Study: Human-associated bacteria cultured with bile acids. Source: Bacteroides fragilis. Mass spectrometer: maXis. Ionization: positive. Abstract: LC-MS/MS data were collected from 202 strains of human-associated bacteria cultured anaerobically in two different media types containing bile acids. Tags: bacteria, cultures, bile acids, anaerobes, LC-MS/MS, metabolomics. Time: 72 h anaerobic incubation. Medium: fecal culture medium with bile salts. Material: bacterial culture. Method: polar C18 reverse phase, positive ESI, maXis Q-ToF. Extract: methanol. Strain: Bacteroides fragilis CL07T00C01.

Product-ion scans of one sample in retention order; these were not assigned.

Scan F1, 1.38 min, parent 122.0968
mass 77.040 intensity 39, mass 78.035 intensity 5, mass 78.986 intensity 5, mass 79.054 intensity 26, mass 81.030 intensity 7, mass 91.052 intensity 14, mass 93.069 intensity 10, mass 94.030 intensity 5, mass 95.049 intensity 18, mass 96.994 intensity 8, mass 99.944 intensity 6, mass 103.054 intensity 92, mass 104.057 intensity 4, mass 105.045 intensity 25, mass 105.070 intensity 100, mass 106.075 intensity 7, mass 107.070 intensity 6

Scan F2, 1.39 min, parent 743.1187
mass 95.049 intensity 5, mass 105.072 intensity 30, mass 116.068 intensity 5, mass 122.095 intensity 31, mass 123.097 intensity 6, mass 187.105 intensity 5, mass 229.079 intensity 5, mass 283.132 intensity 5, mass 311.013 intensity 5, mass 313.181 intensity 5, mass 376.152 intensity 5, mass 467.321 intensity 5, mass 477.988 intensity 9, mass 540.013 intensity 8, mass 621.034 intensity 8, mass 622.024 intensity 100, mass 623.029 intensity 24, mass 701.951 intensity 5

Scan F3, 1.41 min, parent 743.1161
mass 77.039 intensity 4, mass 84.046 intensity 4, mass 103.053 intensity 4, mass 105.070 intensity 17, mass 122.095 intensity 13, mass 242.187 intensity 4, mass 243.133 intensity 5, mass 272.162 intensity 4, mass 306.107 intensity 4, mass 329.179 intensity 3, mass 349.017 intensity 5, mass 393.295 intensity 4, mass 436.053 intensity 4, mass 518.264 intensity 4, mass 540.005 intensity 7, mass 559.863 intensity 3, mass 622.024 intensity 100, mass 623.027 intensity 16

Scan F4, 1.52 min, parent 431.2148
mass 86.062 intensity 23, mass 113.047 intensity 18, mass 120.081 intensity 24, mass 156.083 intensity 17, mass 166.089 intensity 44, mass 171.079 intensity 41, mass 178.083 intensity 27, mass 183.036 intensity 13, mass 206.087 intensity 15, mass 215.108 intensity 13, mass 216.104 intensity 26, mass 225.031 intensity 13, mass 234.114 intensity 85, mass 262.109 intensity 31, mass 280.119 intensity 100, mass 281.123 intensity 36, mass 318.122 intensity 20, mass 366.153 intensity 13

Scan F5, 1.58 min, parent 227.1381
mass 84.082 intensity 6, mass 86.095 intensity 4, mass 97.971 intensity 8, mass 100.933 intensity 10, mass 112.034 intensity 5, mass 128.949 intensity 7, mass 133.028 intensity 4, mass 135.093 intensity 11, mass 146.011 intensity 4, mass 152.121 intensity 17, mass 153.123 intensity 5, mass 171.039 intensity 4, mass 176.082 intensity 5, mass 180.027 intensity 4, mass 180.113 intensity 100, mass 180.142 intensity 4, mass 181.115 intensity 17, mass 198.125 intensity 15

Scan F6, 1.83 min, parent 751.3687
mass 129.055 intensity 20, mass 130.163 intensity 10, mass 204.045 intensity 10, mass 260.141 intensity 13, mass 301.179 intensity 16, mass 364.177 intensity 12, mass 424.141 intensity 10, mass 434.516 intensity 11, mass 451.192 intensity 21, mass 469.277 intensity 15, mass 486.020 intensity 12, mass 526.327 intensity 11, mass 540.758 intensity 13, mass 608.554 intensity 13, mass 705.308 intensity 11, mass 705.974 intensity 16, mass 733.365 intensity 16, mass 751.372 intensity 100

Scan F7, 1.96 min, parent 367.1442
mass 84.043 intensity 22, mass 95.058 intensity 14, mass 110.070 intensity 100, mass 120.081 intensity 37, mass 128.110 intensity 15, mass 130.065 intensity 14, mass 146.061 intensity 25, mass 178.132 intensity 47, mass 179.143 intensity 15, mass 188.072 intensity 14, mass 203.031 intensity 14, mass 216.946 intensity 14, mass 223.158 intensity 34, mass 232.138 intensity 19, mass 235.079 intensity 27, mass 247.111 intensity 15, mass 251.148 intensity 41, mass 324.146 intensity 18

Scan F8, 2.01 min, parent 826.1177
mass 84.084 intensity 4, mass 188.071 intensity 18, mass 189.074 intensity 3, mass 205.102 intensity 8, mass 206.104 intensity 5, mass 228.128 intensity 4, mass 318.028 intensity 4, mass 394.207 intensity 3, mass 418.047 intensity 3, mass 523.212 intensity 4, mass 540.013 intensity 7, mass 548.900 intensity 4, mass 563.659 intensity 3, mass 621.968 intensity 4, mass 622.030 intensity 100, mass 623.035 intensity 23, mass 623.622 intensity 5, mass 776.313 intensity 3

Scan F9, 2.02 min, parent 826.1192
mass 146.057 intensity 7, mass 188.071 intensity 29, mass 189.074 intensity 7, mass 205.095 intensity 16, mass 206.106 intensity 2, mass 281.123 intensity 3, mass 392.133 intensity 2, mass 620.860 intensity 3, mass 622.029 intensity 100, mass 623.027 intensity 20, mass 624.017 intensity 2, mass 654.062 intensity 2, mass 721.812 intensity 2, mass 742.294 intensity 2

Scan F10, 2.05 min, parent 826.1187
mass 188.071 intensity 31, mass 189.071 intensity 4, mass 205.097 intensity 11, mass 206.101 intensity 2, mass 622.028 intensity 100, mass 623.029 intensity 15, mass 624.035 intensity 2

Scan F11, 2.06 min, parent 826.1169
mass 146.061 intensity 3, mass 188.071 intensity 39, mass 189.076 intensity 5, mass 205.098 intensity 12, mass 540.001 intensity 3, mass 622.028 intensity 100, mass 623.032 intensity 12

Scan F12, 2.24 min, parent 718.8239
mass 86.062 intensity 28, mass 127.086 intensity 16, mass 171.077 intensity 18, mass 189.087 intensity 24, mass 244.130 intensity 66, mass 268.130 intensity 16, mass 414.198 intensity 62, mass 448.199 intensity 16, mass 511.250 intensity 62, mass 533.240 intensity 29, mass 628.265 intensity 29, mass 654.795 intensity 91, mass 655.297 intensity 61, mass 655.803 intensity 15, mass 656.299 intensity 20, mass 681.316 intensity 49, mass 682.319 intensity 16, mass 718.822 intensity 100

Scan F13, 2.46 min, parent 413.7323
mass 116.071 intensity 100, mass 117.073 intensity 5, mass 120.080 intensity 10, mass 127.087 intensity 26, mass 155.081 intensity 25, mass 169.134 intensity 7, mass 217.135 intensity 5, mass 229.134 intensity 14, mass 239.154 intensity 5, mass 240.157 intensity 10, mass 254.152 intensity 6, mass 257.131 intensity 6, mass 342.202 intensity 23, mass 342.709 intensity 8, mass 382.254 intensity 10, mass 393.228 intensity 7, mass 410.251 intensity 16, mass 411.254 intensity 5

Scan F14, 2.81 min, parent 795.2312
mass 120.081 intensity 10, mass 129.103 intensity 14, mass 169.106 intensity 9, mass 188.076 intensity 7, mass 190.080 intensity 8, mass 201.123 intensity 15, mass 203.080 intensity 9, mass 213.124 intensity 11, mass 217.103 intensity 11, mass 227.065 intensity 8, mass 364.203 intensity 8, mass 435.168 intensity 7, mass 485.269 intensity 7, mass 493.154 intensity 22, mass 494.147 intensity 8, mass 520.069 intensity 8, mass 592.726 intensity 8, mass 795.233 intensity 100

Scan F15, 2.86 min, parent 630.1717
mass 85.029 intensity 13, mass 129.053 intensity 18, mass 153.015 intensity 9, mass 303.083 intensity 100, mass 304.089 intensity 18, mass 325.071 intensity 13, mass 331.101 intensity 57, mass 345.097 intensity 6, mass 359.038 intensity 6, mass 377.043 intensity 7, mass 401.033 intensity 8, mass 401.090 intensity 7, mass 476.110 intensity 47, mass 483.116 intensity 6, mass 485.115 intensity 6, mass 487.132 intensity 8, mass 503.090 intensity 10, mass 521.101 intensity 6

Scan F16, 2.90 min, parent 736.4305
mass 86.098 intensity 27, mass 116.072 intensity 19, mass 172.110 intensity 15, mass 201.121 intensity 13, mass 213.122 intensity 100, mass 214.130 intensity 14, mass 230.109 intensity 21, mass 245.134 intensity 14, mass 256.987 intensity 12, mass 279.056 intensity 15, mass 364.122 intensity 13, mass 396.775 intensity 12, mass 415.237 intensity 13, mass 449.209 intensity 15, mass 491.974 intensity 13, mass 498.784 intensity 13, mass 603.302 intensity 15, mass 685.154 intensity 12

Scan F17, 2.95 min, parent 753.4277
mass 86.097 intensity 31, mass 169.134 intensity 78, mass 170.135 intensity 18, mass 197.131 intensity 42, mass 229.156 intensity 100, mass 230.110 intensity 21, mass 240.098 intensity 52, mass 241.080 intensity 23, mass 258.108 intensity 68, mass 338.135 intensity 22, mass 355.161 intensity 21, mass 409.203 intensity 26, mass 436.223 intensity 22, mass 454.230 intensity 19, mass 624.874 intensity 46, mass 625.378 intensity 79, mass 744.422 intensity 30, mass 753.430 intensity 39

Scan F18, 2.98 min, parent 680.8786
mass 84.048 intensity 10, mass 86.096 intensity 46, mass 87.099 intensity 14, mass 116.069 intensity 49, mass 187.142 intensity 23, mass 197.125 intensity 14, mass 213.124 intensity 100, mass 215.135 intensity 12, mass 216.143 intensity 11, mass 229.157 intensity 10, mass 240.141 intensity 12, mass 251.154 intensity 11, mass 284.163 intensity 13, mass 310.209 intensity 10, mass 330.167 intensity 25, mass 366.186 intensity 16, mass 502.004 intensity 10, mass 521.188 intensity 11

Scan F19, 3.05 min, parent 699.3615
mass 153.022 intensity 7, mass 213.123 intensity 6, mass 243.130 intensity 5, mass 304.088 intensity 5, mass 317.659 intensity 5, mass 338.140 intensity 6, mass 437.207 intensity 9, mass 439.130 intensity 5, mass 530.249 intensity 5, mass 539.278 intensity 7, mass 579.319 intensity 8, mass 580.334 intensity 5, mass 604.330 intensity 5, mass 611.833 intensity 5, mass 622.032 intensity 6, mass 644.009 intensity 6, mass 653.063 intensity 5, mass 699.362 intensity 100

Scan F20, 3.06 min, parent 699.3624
mass 115.088 intensity 8, mass 116.071 intensity 12, mass 128.951 intensity 7, mass 194.124 intensity 7, mass 213.119 intensity 10, mass 226.153 intensity 6, mass 336.136 intensity 6, mass 373.108 intensity 6, mass 409.204 intensity 6, mass 437.201 intensity 10, mass 441.228 intensity 6, mass 481.206 intensity 6, mass 557.684 intensity 7, mass 579.322 intensity 9, mass 589.309 intensity 8, mass 623.969 intensity 6, mass 661.981 intensity 6, mass 699.363 intensity 100

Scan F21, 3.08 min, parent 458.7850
mass 86.095 intensity 11, mass 110.072 intensity 84, mass 167.115 intensity 10, mass 183.112 intensity 9, mass 218.130 intensity 9, mass 223.156 intensity 9, mass 224.165 intensity 11, mass 229.155 intensity 100, mass 230.161 intensity 12, mass 233.138 intensity 11, mass 251.149 intensity 32, mass 261.134 intensity 14, mass 319.214 intensity 14, mass 330.167 intensity 11, mass 347.186 intensity 30, mass 348.167 intensity 12, mass 365.196 intensity 96, mass 376.193 intensity 11

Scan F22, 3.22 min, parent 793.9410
mass 101.069 intensity 10, mass 136.077 intensity 13, mass 197.129 intensity 19, mass 213.125 intensity 100, mass 214.128 intensity 14, mass 239.170 intensity 9, mass 245.119 intensity 12, mass 296.195 intensity 11, mass 340.167 intensity 9, mass 381.257 intensity 13, mass 414.971 intensity 9, mass 427.379 intensity 11, mass 454.232 intensity 9, mass 474.841 intensity 10, mass 509.775 intensity 12, mass 528.455 intensity 13, mass 612.832 intensity 9, mass 665.809 intensity 12

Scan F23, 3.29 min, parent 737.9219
mass 87.101 intensity 13, mass 169.079 intensity 13, mass 187.117 intensity 25, mass 195.127 intensity 16, mass 203.117 intensity 18, mass 213.125 intensity 25, mass 229.155 intensity 100, mass 230.162 intensity 21, mass 254.127 intensity 13, mass 312.011 intensity 13, mass 322.168 intensity 14, mass 447.481 intensity 13, mass 465.551 intensity 16, mass 499.313 intensity 13, mass 517.357 intensity 15, mass 559.928 intensity 15, mass 617.190 intensity 28, mass 709.385 intensity 13

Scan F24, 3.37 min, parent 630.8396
mass 110.070 intensity 8, mass 187.105 intensity 21, mass 214.162 intensity 9, mass 215.097 intensity 26, mass 229.154 intensity 100, mass 256.176 intensity 9, mass 354.433 intensity 9, mass 365.813 intensity 8, mass 375.183 intensity 9, mass 419.835 intensity 8, mass 457.092 intensity 10, mass 461.653 intensity 9, mass 489.320 intensity 10, mass 498.245 intensity 8, mass 569.031 intensity 12, mass 579.958 intensity 10, mass 608.300 intensity 12, mass 611.332 intensity 8

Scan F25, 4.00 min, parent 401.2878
mass 101.950 intensity 5, mass 113.964 intensity 6, mass 115.963 intensity 16, mass 129.101 intensity 5, mass 133.969 intensity 10, mass 135.081 intensity 6, mass 207.063 intensity 7, mass 211.077 intensity 5, mass 218.086 intensity 6, mass 230.906 intensity 5, mass 232.945 intensity 5, mass 244.094 intensity 6, mass 253.104 intensity 6, mass 275.916 intensity 7, mass 289.980 intensity 5, mass 292.160 intensity 6, mass 399.139 intensity 9, mass 401.287 intensity 100

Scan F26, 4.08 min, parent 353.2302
mass 131.089 intensity 10, mass 146.979 intensity 12, mass 157.082 intensity 8, mass 159.039 intensity 11, mass 168.926 intensity 10, mass 199.060 intensity 9, mass 199.148 intensity 10, mass 211.137 intensity 8, mass 227.125 intensity 10, mass 232.940 intensity 11, mass 241.155 intensity 9, mass 246.921 intensity 9, mass 256.866 intensity 8, mass 257.850 intensity 10, mass 287.115 intensity 9, mass 301.084 intensity 11, mass 307.998 intensity 8, mass 353.227 intensity 100

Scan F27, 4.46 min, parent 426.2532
mass 197.133 intensity 9, mass 227.141 intensity 11, mass 235.147 intensity 10, mass 245.154 intensity 25, mass 253.159 intensity 12, mass 271.172 intensity 16, mass 297.183 intensity 8, mass 317.227 intensity 14, mass 318.224 intensity 8, mass 335.237 intensity 44, mass 336.244 intensity 11, mass 353.248 intensity 100, mass 354.251 intensity 24, mass 355.259 intensity 8, mass 371.257 intensity 41, mass 372.260 intensity 8, mass 389.268 intensity 12, mass 417.247 intensity 17

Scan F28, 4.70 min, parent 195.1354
mass 81.072 intensity 9, mass 91.056 intensity 5, mass 98.061 intensity 5, mass 104.930 intensity 5, mass 107.049 intensity 53, mass 110.977 intensity 6, mass 112.930 intensity 6, mass 117.033 intensity 5, mass 124.108 intensity 7, mass 130.935 intensity 6, mass 130.969 intensity 9, mass 135.044 intensity 100, mass 136.004 intensity 5, mass 136.047 intensity 14, mass 136.936 intensity 7, mass 152.941 intensity 7, mass 160.936 intensity 5, mass 181.079 intensity 6

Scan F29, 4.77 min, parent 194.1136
mass 92.901 intensity 7, mass 94.069 intensity 5, mass 105.070 intensity 5, mass 107.050 intensity 50, mass 108.090 intensity 6, mass 118.921 intensity 6, mass 124.111 intensity 5, mass 134.946 intensity 5, mass 135.044 intensity 100, mass 136.049 intensity 8, mass 141.970 intensity 5, mass 146.031 intensity 6, mass 150.931 intensity 7, mass 160.917 intensity 5, mass 165.025 intensity 5, mass 170.908 intensity 6, mass 186.924 intensity 6, mass 194.116 intensity 13

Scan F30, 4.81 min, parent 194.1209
mass 96.047 intensity 5, mass 98.985 intensity 7, mass 107.049 intensity 66, mass 113.942 intensity 7, mass 113.964 intensity 7, mass 115.010 intensity 5, mass 115.975 intensity 7, mass 131.917 intensity 6, mass 135.046 intensity 100, mass 136.049 intensity 10, mass 137.016 intensity 6, mass 137.081 intensity 6, mass 150.941 intensity 5, mass 152.014 intensity 5, mass 152.950 intensity 7, mass 165.078 intensity 6, mass 179.004 intensity 9, mass 188.927 intensity 9
